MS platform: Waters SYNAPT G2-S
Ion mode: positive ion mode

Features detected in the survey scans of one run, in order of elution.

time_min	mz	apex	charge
5.44	595.043	5.6e2	-
5.46	359.029	2.3e3	-
5.46	292.958	1.6e3	-
5.46	185.029	1.4e3	-
5.46	177.013	1.3e3	-
5.46	119.007	1.3e3	-
5.46	397.055	1.1e3	-
5.46	545.014	1.1e3	-
5.46	276.092	1.0e3	-
5.46	456.964	8.4e2	-
5.46	271.060	8.3e2	-
5.46	315.053	8.2e2	-
5.46	299.007	6.9e2	-
5.46	591.000	5.5e2	-
5.46	718.951	4.6e2	-
5.48	248.148	1.7e3	-
5.48	511.038	8.5e2	-
5.48	370.049	8.3e2	-
5.48	348.067	7.0e2	-
5.48	481.152	6.5e2	-
5.48	202.056	5.9e2	-
5.48	299.070	5.7e2	-
5.48	361.051	5.7e2	-
5.48	300.090	5.3e2	-
5.48	837.014	4.8e2	-
5.50	467.161	2.0e3	-
5.50	174.013	1.3e3	-
5.50	242.050	1.3e3	-
5.50	489.144	1.2e3	-
5.50	248.097	9.7e2	-
5.50	277.998	8.6e2	-
5.50	239.138	8.5e2	-
5.50	218.050	7.9e2	-
5.50	134.096	7.3e2	-
5.50	338.019	7.0e2	-
5.50	223.055	5.7e2	-
5.50	300.946	4.9e2	-
5.51	180.990	1.5e3	-
5.51	249.024	1.4e3	-
5.51	141.066	1.3e3	-
5.51	158.019	8.2e2	-
5.51	433.143	7.0e2	-
5.51	344.996	6.2e2	-
5.51	252.026	5.0e2	-
5.51	331.124	4.8e2	-
5.53	192.024	2.0e3	-
5.53	219.035	1.6e3	-
5.53	309.141	7.9e2	-
5.53	166.083	7.5e2	-
5.53	287.158	5.7e2	-
5.53	207.997	5.4e2	-
5.53	274.026	5.4e2	-
5.53	116.992	5.2e2	-
5.55	251.135	1.5e3	-
5.55	233.063	7.6e2	-
5.55	267.109	6.5e2	-
5.55	162.014	6.4e2	-
5.55	235.008	5.8e2	-
5.56	325.138	1.5e3	1
5.56	174.087	1.1e3	-
5.56	347.123	7.7e2	-
5.56	263.136	7.5e2	-
5.56	369.105	6.9e2	-
5.56	245.148	5.8e2	-
5.56	182.057	4.9e2	-
5.58	780.150	8.5e2	1
5.58	144.046	6.8e2	-
5.58	276.143	5.5e2	-
5.58	331.040	5.2e2	-
5.60	226.116	1.6e3	-
5.60	779.148	8.4e2	-
5.60	317.120	5.0e2	-
5.62	139.123	5.9e2	-
5.62	266.174	5.9e2	-
5.63	427.134	2.1e3	1
5.63	255.065	1.2e3	-
5.63	431.095	1.1e3	1
5.63	209.117	1.0e3	-
5.63	227.127	9.9e2	-
5.63	337.088	9.8e2	-
5.63	191.106	5.9e2	-
5.63	258.131	5.5e2	-
5.63	705.126	5.4e2	-
5.63	297.152	4.8e2	-
5.65	255.134	1.2e3	-
5.65	176.128	8.4e2	-
5.68	293.062	1.8e3	1
5.68	236.149	9.2e2	-
5.68	610.184	5.9e2	-
5.68	160.098	5.4e2	-
5.70	164.994	2.2e3	-
5.70	687.052	2.0e3	-
5.70	111.055	1.8e3	-
5.70	671.079	1.7e3	-
5.70	157.060	1.7e3	-
5.70	141.066	1.4e3	-
5.70	649.096	9.8e2	-
5.70	199.021	9.5e2	-
5.70	221.003	6.8e2	-
5.70	684.116	5.4e2	-
5.71	186.087	1.7e3	-
5.71	216.032	1.7e3	-
5.71	201.073	1.6e3	-
5.71	262.038	1.4e3	-
5.71	136.076	8.7e2	-
5.71	238.073	5.7e2	-
5.71	166.067	5.0e2	-
5.73	333.142	9.0e2	-
5.73	323.111	9.0e2	-
5.73	349.115	7.0e2	-
5.73	183.074	6.4e2	-
5.73	184.108	5.1e2	-
5.75	398.024	1.7e3	1
5.75	355.263	1.2e3	-
5.75	373.272	5.3e2	-
5.75	200.102	5.3e2	-
5.76	184.037	2.6e3	1
5.76	240.095	2.2e3	-
5.76	242.158	1.4e3	-
5.76	382.050	1.3e3	-
5.76	146.117	1.2e3	-
5.76	221.128	1.1e3	-
5.76	307.138	8.3e2	-
5.76	294.180	8.1e2	1
5.76	377.045	7.8e2	-
5.76	413.998	7.4e2	-
5.76	227.102	6.6e2	-
5.76	348.993	6.3e2	-
5.78	254.111	2.2e3	-
5.78	144.102	1.9e3	-
5.78	132.102	1.2e3	-
5.78	256.069	1.1e3	-
5.78	270.084	8.0e2	-
5.78	361.071	7.9e2	-
5.78	100.075	7.1e2	-
5.78	128.070	6.1e2	-
5.78	317.121	4.9e2	-
5.80	269.110	1.4e3	-
5.80	146.081	1.0e3	-
5.80	187.108	8.5e2	-
5.80	229.118	7.5e2	-
5.80	186.106	7.3e2	-
5.80	116.070	5.7e2	-
5.80	114.055	5.5e2	-
5.80	242.102	4.6e2	-
5.82	311.037	1.1e3	-
5.82	209.128	8.7e2	-
5.82	208.116	8.2e2	-
5.82	262.128	7.1e2	-
5.82	230.096	5.6e2	-
5.82	285.084	4.8e2	-
5.82	227.137	4.6e2	-
5.83	279.170	1.2e3	-
5.83	227.043	1.2e3	-
5.83	327.011	9.0e2	-
5.83	362.369	5.2e2	-
5.83	267.134	5.0e2	-
5.85	309.095	2.6e3	1
5.85	253.129	1.3e3	-
5.85	249.024	1.3e3	-
5.85	166.097	1.2e3	-
5.85	290.123	1.1e3	-
5.85	194.042	7.1e2	-
5.85	264.997	6.3e2	-
5.85	297.143	5.6e2	-
5.85	459.474	5.4e2	-
5.87	280.165	1.3e3	-
5.87	264.999	7.2e2	-
5.87	275.160	5.7e2	-
5.87	315.105	4.9e2	-
5.88	152.082	2.1e3	1
5.88	156.076	2.1e3	-
5.88	180.077	1.2e3	-
5.88	220.069	7.9e2	-
5.88	294.102	4.6e2	-
5.90	239.139	1.0e3	-
5.90	305.302	8.5e2	-
5.90	240.053	6.7e2	-
5.90	459.136	5.9e2	-
5.90	437.159	4.9e2	-
5.90	125.071	4.7e2	-
5.92	261.123	2.4e3	-
5.92	283.140	2.3e3	1
5.92	181.037	1.3e3	-
5.92	343.062	1.1e3	-
5.92	307.100	9.1e2	-
5.92	187.045	7.7e2	-
5.92	282.181	7.0e2	-
5.92	255.145	5.8e2	-
5.92	381.175	5.7e2	-
5.92	145.049	5.3e2	-
5.92	397.148	5.1e2	-
5.95	240.056	9.9e2	-
5.95	196.096	5.2e2	-
5.96	104.070	6.1e2	-
5.96	323.038	5.5e2	-
5.98	153.041	1.4e3	-
5.98	200.102	9.6e2	-
5.98	413.123	8.9e2	-
5.98	303.112	7.3e2	1
